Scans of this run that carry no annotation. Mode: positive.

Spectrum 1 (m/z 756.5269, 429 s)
108.084:90 115.107:150 214.157:92 305.874:84 331.284:84 447.278:84 554.405:90 612.419:81 613.424:86 737.486:114 753.587:108 754.045:172 754.614:117 756.524:999

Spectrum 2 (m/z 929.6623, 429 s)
117.086:527 157.124:294 175.135:561 186.127:274 244.170:472 273.694:328 389.253:301 447.302:322 563.374:411 621.421:287 911.629:335 912.615:287 925.267:328 929.670:999

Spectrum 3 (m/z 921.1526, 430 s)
117.089:609 157.118:482 159.137:548 175.128:444 186.124:986 215.147:999 244.166:994 273.185:644 302.208:847 389.255:606 505.338:565 621.411:646 679.461:692 737.502:733

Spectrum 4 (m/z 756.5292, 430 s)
115.109:58 159.139:60 173.153:70 177.116:41 186.120:73 273.191:60 289.234:40 439.296:43 525.851:56 622.436:51 629.539:46 754.037:57 754.565:67 756.526:999

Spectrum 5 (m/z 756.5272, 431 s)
173.152:87 174.152:45 177.111:40 177.135:59 185.136:47 214.152:46 233.174:38 301.724:55 351.234:42 496.336:49 661.130:42 754.048:226 754.550:201 756.528:999

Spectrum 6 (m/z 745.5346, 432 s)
115.109:999 117.088:377 173.153:901 175.131:394 185.136:323 214.153:387 231.196:444 233.177:272 243.174:225 272.204:252 301.221:430 349.266:219 429.262:195 679.457:219

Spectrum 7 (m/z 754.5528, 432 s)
101.089:386 117.075:521 173.151:781 178.132:302 214.156:537 217.177:311 342.920:294 376.271:269 383.263:327 622.043:563 628.046:378 736.812:277 752.594:378 754.551:999

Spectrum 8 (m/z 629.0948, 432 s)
108.081:84 166.128:72 169.094:74 203.094:111 215.140:66 243.180:68 274.194:72 363.907:74 444.779:78 468.300:117 621.419:82 627.105:72 627.228:70 629.096:999

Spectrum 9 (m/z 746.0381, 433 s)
81.026:292 101.092:329 115.108:750 117.087:848 173.152:999 175.132:415 185.131:510 214.156:710 231.199:286 233.175:323 243.177:544 272.198:277 330.238:261 485.349:224

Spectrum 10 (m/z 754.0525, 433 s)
99.076:679 115.071:452 115.110:500 173.151:999 175.130:434 214.149:396 272.190:659 302.915:415 395.208:500 575.559:368 750.501:500 751.168:405 752.508:471 754.055:839

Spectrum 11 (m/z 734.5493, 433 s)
101.092:188 115.074:171 115.109:881 117.088:999 159.136:144 173.154:441 174.151:117 175.132:587 231.196:208 233.177:235 265.182:117 349.269:113 421.236:120 730.983:122

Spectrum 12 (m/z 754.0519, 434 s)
99.081:267 157.120:274 173.153:767 175.133:415 233.175:352 243.177:795 289.229:302 369.265:324 380.749:352 439.292:289 496.332:338 554.371:281 751.585:317 754.047:999

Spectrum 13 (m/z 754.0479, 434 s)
87.041:288 108.086:205 117.091:258 173.153:235 175.130:205 185.134:268 214.153:369 217.179:158 231.202:268 243.174:298 359.258:225 545.371:194 564.397:171 754.055:999

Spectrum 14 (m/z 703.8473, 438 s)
87.036:136 99.078:218 108.083:190 117.086:471 137.104:174 157.120:133 175.132:110 233.173:125 283.272:136 291.215:215 301.180:128 365.139:999 366.149:156 383.192:102

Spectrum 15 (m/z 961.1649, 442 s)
160.139:31 207.148:31 213.032:31 236.165:33 291.218:39 389.284:31 621.410:55 784.538:34 841.352:35 957.654:61 958.686:153 959.367:38 959.640:158 961.160:999

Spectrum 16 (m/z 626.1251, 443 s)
117.088:77 137.107:28 175.133:79 245.937:85 246.920:34 289.939:31 290.945:26 413.981:27 456.990:24 540.002:24 541.010:48 622.029:152 623.033:999 624.036:225

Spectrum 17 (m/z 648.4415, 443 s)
108.083:36 117.092:43 157.121:43 166.129:34 186.125:33 208.024:38 244.165:64 325.216:38 337.042:33 337.107:999 338.110:121 367.146:33 621.413:32 648.438:426

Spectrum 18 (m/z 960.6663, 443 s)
236.168:30 261.713:19 317.101:20 398.793:23 699.993:21 737.489:29 795.536:28 854.604:23 865.105:25 906.290:21 956.774:19 958.201:38 958.687:53 960.661:999

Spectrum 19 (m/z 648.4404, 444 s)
97.063:36 99.077:40 117.088:53 157.113:34 173.072:32 186.129:32 191.007:30 247.827:51 329.691:34 337.105:999 338.104:138 444.762:39 454.976:30 648.445:502

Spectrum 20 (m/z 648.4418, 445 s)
87.038:27 117.085:35 175.131:28 247.830:34 249.054:23 305.869:40 311.050:21 337.106:999 338.106:73 408.319:32 409.267:24 467.311:32 622.769:22 648.442:445

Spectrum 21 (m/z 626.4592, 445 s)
87.040:64 108.082:112 115.073:65 117.089:116 137.104:95 157.121:43 175.131:123 233.174:39 247.931:53 456.989:37 541.010:60 622.030:70 623.031:999 624.032:236

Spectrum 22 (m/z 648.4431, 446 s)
117.085:37 181.086:38 193.774:96 203.092:30 267.182:39 291.217:32 337.108:999 338.112:90 340.224:31 429.287:37 447.297:30 587.547:53 646.148:35 648.442:999

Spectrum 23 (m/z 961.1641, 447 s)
159.149:23 169.049:26 207.144:18 236.165:40 255.161:21 292.207:18 302.203:25 852.561:19 881.554:18 924.976:23 958.193:20 958.675:46 959.178:37 961.165:999

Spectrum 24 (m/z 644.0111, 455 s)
232.929:102 324.779:119 413.186:79 468.667:108 476.269:87 496.230:154 500.172:82 545.730:84 560.088:90 576.352:79 590.161:111 622.863:99 623.685:93 644.010:999

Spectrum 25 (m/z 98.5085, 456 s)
86.002:68 87.000:999 87.096:77 88.001:84 90.944:213 96.005:345

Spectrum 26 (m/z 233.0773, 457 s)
105.030:143 105.942:73 113.958:91 167.952:102 169.945:70 177.000:61 190.965:123 192.974:76 197.012:105 198.183:67 207.057:108 208.948:91 228.960:67 233.079:999

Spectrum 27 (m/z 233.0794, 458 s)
74.929:99 136.946:79 146.932:91 149.943:93 150.932:149 162.971:79 167.951:79 181.042:96 191.939:82 207.991:146 208.946:85 209.065:117 211.884:123 233.079:999

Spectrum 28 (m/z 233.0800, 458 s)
109.100:51 131.972:38 146.961:47 149.938:51 158.981:42 178.987:38 182.914:67 187.873:49 203.940:65 204.967:42 208.973:51 209.946:168 211.933:63 233.079:999

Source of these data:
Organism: Homo sapiens
Instrument: maXis
Study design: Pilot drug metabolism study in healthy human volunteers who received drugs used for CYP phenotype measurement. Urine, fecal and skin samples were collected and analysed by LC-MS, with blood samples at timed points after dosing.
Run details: clinical group: healthy; material: skin
Title: DrugMetabolism
MassIVE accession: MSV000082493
